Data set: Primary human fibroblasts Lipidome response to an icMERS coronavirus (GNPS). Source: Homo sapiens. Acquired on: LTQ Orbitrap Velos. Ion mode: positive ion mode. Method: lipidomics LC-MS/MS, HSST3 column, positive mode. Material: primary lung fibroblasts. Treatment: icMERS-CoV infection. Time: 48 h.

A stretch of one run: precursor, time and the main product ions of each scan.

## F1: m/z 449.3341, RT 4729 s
large (>50%): 290.172 291.146 431.454
medium (10-50%): 141.096 142.134 289.322 308.272 309.320 389.328 432.465 433.177
small (<10%): 99.116 391.277 413.313

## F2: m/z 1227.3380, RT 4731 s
large (>50%): 1209.230 1210.575
medium (10-50%): 576.533 782.752 927.076 1021.318 1043.065 1167.407 1170.294 1182.326 1192.161 1195.663 1200.456 1211.604

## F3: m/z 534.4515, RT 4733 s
large (>50%): 516.471
medium (10-50%): 474.275 475.149 476.507 499.513 517.518
small (<10%): 341.193 385.378 434.440 448.247 449.314 458.718 460.367 506.605

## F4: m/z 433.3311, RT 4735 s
large (>50%): 98.984
medium (10-50%): 208.952 210.949
small (<10%): 149.023 212.947 320.918 322.915

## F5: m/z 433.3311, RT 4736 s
large (>50%): 320.978 322.995
medium (10-50%): 127.132 141.138 275.139 289.224 293.281 307.292 319.055 415.369 416.405
small (<10%): 99.075 149.035 324.048

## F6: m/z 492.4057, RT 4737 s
large (>50%): 447.491 474.438 475.439
medium (10-50%): 343.197 405.293 428.974 432.384 433.502 434.433 446.781 483.933
small (<10%): 435.344 457.353 476.228

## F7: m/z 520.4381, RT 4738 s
large (>50%): 503.402
medium (10-50%): 502.490
small (<10%): 282.078 334.920 444.399 460.230 461.204 462.341 478.529 484.465 485.411 492.502 504.311 512.159

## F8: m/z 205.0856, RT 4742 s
large (>50%): 149.132
medium (10-50%): 145.176 147.029 163.848 187.162
small (<10%): 95.115 143.189 146.180 149.935 159.162 167.103

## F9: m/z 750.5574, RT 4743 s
large (>50%): 732.805 733.743
medium (10-50%): 364.404 387.395 390.464 392.476 518.513 609.747 626.726 663.660 677.816 690.700 692.842 715.825

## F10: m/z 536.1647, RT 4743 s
large (>50%): 281.050 299.061 415.035
medium (10-50%): 149.044 167.055 223.063 344.975 359.028 417.856 476.869
small (<10%): 221.084 239.094 341.017 503.106

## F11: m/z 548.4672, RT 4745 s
large (>50%): 475.528 530.752 531.517
medium (10-50%): 306.254 471.430 474.434 488.366 489.367 490.548 512.665 529.965 532.420 539.594
small (<10%): 513.694

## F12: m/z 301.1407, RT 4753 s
large (>50%): 240.270 255.195
medium (10-50%): 111.055 136.018 185.227 205.119 213.160 215.080 226.170 235.292 243.197 245.049 265.986 284.128

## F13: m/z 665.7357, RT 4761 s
large (>50%): 665.734
medium (10-50%): 352.393
small (<10%): 353.396 356.387 646.720 647.724 664.186

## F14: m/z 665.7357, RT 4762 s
large (>50%): 609.516 646.916 647.834
medium (10-50%): 553.536 608.573 630.692 648.762
small (<10%): 552.449 605.571

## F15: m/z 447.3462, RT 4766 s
large (>50%): 141.088 289.104
medium (10-50%): 85.106 99.089 307.185
small (<10%): 149.005 429.486 431.168

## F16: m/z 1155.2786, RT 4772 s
large (>50%): 1092.053 1120.498 1137.474 1138.339
medium (10-50%): 626.808 636.773 874.667 960.188 991.347 1050.205 1067.163 1098.955 1119.122 1127.899

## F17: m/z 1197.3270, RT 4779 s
large (>50%): 1179.320
medium (10-50%): 478.574 562.708 717.025 724.793 740.036 786.034 815.768 838.949 1110.098 1137.268 1137.983 1167.357 1180.437

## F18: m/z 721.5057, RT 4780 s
large (>50%): 184.054 595.525 661.574 663.605 703.183 703.914 704.772
medium (10-50%): 465.426 606.666 660.874 662.630 676.826 685.560 686.720

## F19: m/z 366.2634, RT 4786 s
large (>50%): 348.376 349.408
medium (10-50%): 252.095 306.332 308.892 322.361
small (<10%): 124.146 191.107 239.294 307.301 320.345 325.192 330.332 334.350

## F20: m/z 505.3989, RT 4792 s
large (>50%): 487.480
medium (10-50%): 445.487 447.351 469.436 488.483
small (<10%): 281.049 282.303 283.146 387.369 415.278 417.370 420.331 496.351 497.123

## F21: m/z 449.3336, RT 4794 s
large (>50%): 141.048 290.291 291.231 431.507
medium (10-50%): 289.279 308.326 309.261 389.389 391.321 403.452 405.296 432.508 433.246
small (<10%): 421.475

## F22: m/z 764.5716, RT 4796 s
large (>50%): 746.850
medium (10-50%): 184.130 579.605 623.637 677.000 679.637 704.699 705.692 728.706 747.740
small (<10%): 349.363 444.528 700.897 706.652

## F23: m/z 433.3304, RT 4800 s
large (>50%): 98.984
medium (10-50%): 208.952 210.949
small (<10%): 149.023 212.946 320.919 322.915

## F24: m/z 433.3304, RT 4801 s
large (>50%): 275.179 289.174 320.952 322.936
medium (10-50%): 85.093 127.080 141.101 293.181 319.000 415.379 416.332
small (<10%): 209.003 211.004 322.096

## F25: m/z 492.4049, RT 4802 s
large (>50%): 447.366 474.506 475.489
medium (10-50%): 343.130 404.356 407.256 432.351 433.233 434.459 435.295 457.515 483.892
small (<10%): 405.313 456.532

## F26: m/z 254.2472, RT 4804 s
large (>50%): 195.190 237.129
medium (10-50%): 100.089 114.126 155.195 164.136 168.207 178.229 194.153 196.208 208.094 212.214 219.099 236.104

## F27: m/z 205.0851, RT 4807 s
large (>50%): 149.114 187.173
medium (10-50%): 123.103 147.094 159.148 163.997 165.016 188.147
small (<10%): 68.053 123.860 177.108 181.938

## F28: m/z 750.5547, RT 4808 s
large (>50%): 732.736
medium (10-50%): 364.362 387.375 495.138 578.525 609.799 663.564 690.327 692.713 706.806 714.674 715.889 731.894 733.703

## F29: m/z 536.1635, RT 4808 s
large (>50%): 281.050 299.061 415.035
medium (10-50%): 149.044 167.055 221.084 344.975 359.028 417.856 476.869
small (<10%): 223.063 239.094 341.017 503.106

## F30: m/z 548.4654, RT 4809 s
large (>50%): 100.118 120.995 123.849 133.086 145.116 159.130 176.118 177.875 196.236 298.732 305.137 371.975 511.952

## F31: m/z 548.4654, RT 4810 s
large (>50%): 475.439 530.582 531.492
medium (10-50%): 471.411 474.501 486.573 488.397 489.452 490.395
small (<10%): 263.949 418.502 491.559 513.346 539.884

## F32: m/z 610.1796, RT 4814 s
large (>50%): 355.069
medium (10-50%): 221.083 239.094 281.050 285.009 299.061 415.035
small (<10%): 149.044 167.055 297.334 353.397 400.984 418.994 591.661

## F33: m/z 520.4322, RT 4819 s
large (>50%): 502.453 503.463
medium (10-50%): 460.431 462.327
small (<10%): 371.318 422.315 435.077 447.534 458.525 461.294 476.327 484.455 485.479 504.127

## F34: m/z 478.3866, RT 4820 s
large (>50%): 419.851
medium (10-50%): 263.902 304.903 322.914 360.838
small (<10%): 91.974 106.889 106.901 281.912 297.095 396.075 414.132 444.747 448.421

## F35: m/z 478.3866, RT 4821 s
large (>50%): 460.479 461.375
medium (10-50%): 393.294 419.382 420.431 462.101
small (<10%): 361.269 415.368 421.391 433.533 434.394 437.296 442.688 470.049

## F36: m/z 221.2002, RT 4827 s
large (>50%): 203.233
medium (10-50%): 115.103 161.161 162.039
small (<10%): 123.120 133.118 136.175 144.181 147.101 165.141 177.125 179.966 204.193 205.196

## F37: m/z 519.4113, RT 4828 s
large (>50%): 501.508
medium (10-50%): 333.327 459.481 461.325 483.570 502.341
small (<10%): 327.276 374.413 387.380 445.482 457.528 463.121 477.361 503.327

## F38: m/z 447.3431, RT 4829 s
large (>50%): 141.093 289.150
medium (10-50%): 85.114 99.071 307.199
small (<10%): 149.062 431.255

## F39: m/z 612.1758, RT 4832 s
large (>50%): 355.069 357.066
medium (10-50%): 149.044 221.083 239.094 285.009 299.061 301.058 356.069 417.033
small (<10%): 223.080 281.050 287.006 402.981

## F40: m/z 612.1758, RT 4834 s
large (>50%): 355.097 357.077
medium (10-50%): 356.093 595.350
small (<10%): 221.154 222.069 267.016 281.104 283.207 373.171 527.405 579.228 593.555 594.551

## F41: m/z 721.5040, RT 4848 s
large (>50%): 703.760
medium (10-50%): 184.066 353.278 591.593 595.615 633.697 647.651 661.616 663.716 685.963 691.208 702.825 704.701
small (<10%): 489.535

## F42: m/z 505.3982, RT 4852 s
large (>50%): 283.028 417.307 445.352 497.040
medium (10-50%): 221.121 281.162 357.233 418.336 419.653 428.398 430.435 447.372 461.374 490.557

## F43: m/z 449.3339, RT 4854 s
large (>50%): 290.271 291.235 431.429
medium (10-50%): 141.151 142.153 308.341 309.344 389.402 391.354 432.301 433.238
small (<10%): 100.113 307.292 387.454

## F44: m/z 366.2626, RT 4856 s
large (>50%): 348.289
medium (10-50%): 235.156 239.123 306.265 307.269 309.242 320.326 324.346 330.346 349.347
small (<10%): 298.239 303.345 321.392 338.205

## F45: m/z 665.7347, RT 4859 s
large (>50%): 609.505 647.828
medium (10-50%): 553.403 608.534 630.705 646.946 648.833
small (<10%): 483.462 552.597 605.433 607.528

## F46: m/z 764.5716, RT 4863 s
large (>50%): 746.686
medium (10-50%): 623.664 632.681 644.954 704.642 705.697 720.279 728.645 729.717 747.592
small (<10%): 641.083 669.448 706.731 717.625

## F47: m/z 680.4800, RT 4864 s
large (>50%): 110.054 296.259 502.337 544.138 550.322 606.376 662.424
medium (10-50%): 106.899 137.054 265.114 306.077 430.653 508.069 533.749

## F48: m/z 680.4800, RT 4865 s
large (>50%): 662.727 663.586
medium (10-50%): 370.225 568.568 592.152 593.706 595.404 609.587 620.627 622.536 624.589 644.799 645.727 661.985

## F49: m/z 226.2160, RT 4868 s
large (>50%): 166.173 167.216
medium (10-50%): 86.120 141.145 208.264 209.210
small (<10%): 123.136 138.139 140.033 168.137 180.139 184.184 184.995 192.227

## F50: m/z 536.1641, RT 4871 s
large (>50%): 281.050 299.061 415.035
medium (10-50%): 149.044 167.055 344.975 359.028 417.856 476.869
small (<10%): 221.084 223.063 239.094 341.017 503.106

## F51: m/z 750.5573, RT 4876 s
large (>50%): 732.757
medium (10-50%): 361.388 364.300 365.158 387.247 390.354 626.751 690.697 691.306 733.763
small (<10%): 392.370 609.598 665.690 715.093

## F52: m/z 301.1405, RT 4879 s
large (>50%): 245.157 283.212 284.178
medium (10-50%): 138.108 181.061 211.185 227.285 243.153 247.244 259.245 265.306 269.205
small (<10%): 163.121 179.178

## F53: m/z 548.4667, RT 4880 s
large (>50%): 109.101 133.086 137.094 289.858 355.792
medium (10-50%): 281.138 283.915

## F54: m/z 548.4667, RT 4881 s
large (>50%): 475.530 530.543 531.556
medium (10-50%): 461.361 471.387 488.419 489.467 513.549
small (<10%): 306.190 361.274 417.478 463.272 490.461 532.482

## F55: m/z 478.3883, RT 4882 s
large (>50%): 419.851
medium (10-50%): 304.903 322.914 360.838
small (<10%): 95.085 109.100 123.117 167.994 263.900 370.180 418.857 437.861 442.395 460.378

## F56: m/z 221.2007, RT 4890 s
large (>50%): 203.220
medium (10-50%): 149.136 150.196 161.081 162.126 163.040 165.080 179.089 193.135
small (<10%): 113.143 136.123 177.145 189.081 206.256

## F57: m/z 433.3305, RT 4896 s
large (>50%): 98.984
medium (10-50%): 208.952 210.949
small (<10%): 149.023 212.947 320.918 322.914 433.326

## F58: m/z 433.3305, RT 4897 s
large (>50%): 275.126 289.196 320.931 322.911
medium (10-50%): 85.094 127.086 141.089 208.975 210.909 307.212 318.947 415.354 416.265
small (<10%): 324.051

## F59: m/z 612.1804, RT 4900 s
large (>50%): 355.068 357.066
medium (10-50%): 149.044 221.083 239.094 285.008 299.061 301.058 356.069 417.033
small (<10%): 223.080 281.050 287.006 402.981

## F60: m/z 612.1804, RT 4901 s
large (>50%): 355.101 357.069
medium (10-50%): 356.068 579.248 595.424
small (<10%): 221.165 281.019 283.121 357.784 371.202 373.139 527.213 593.706 594.590
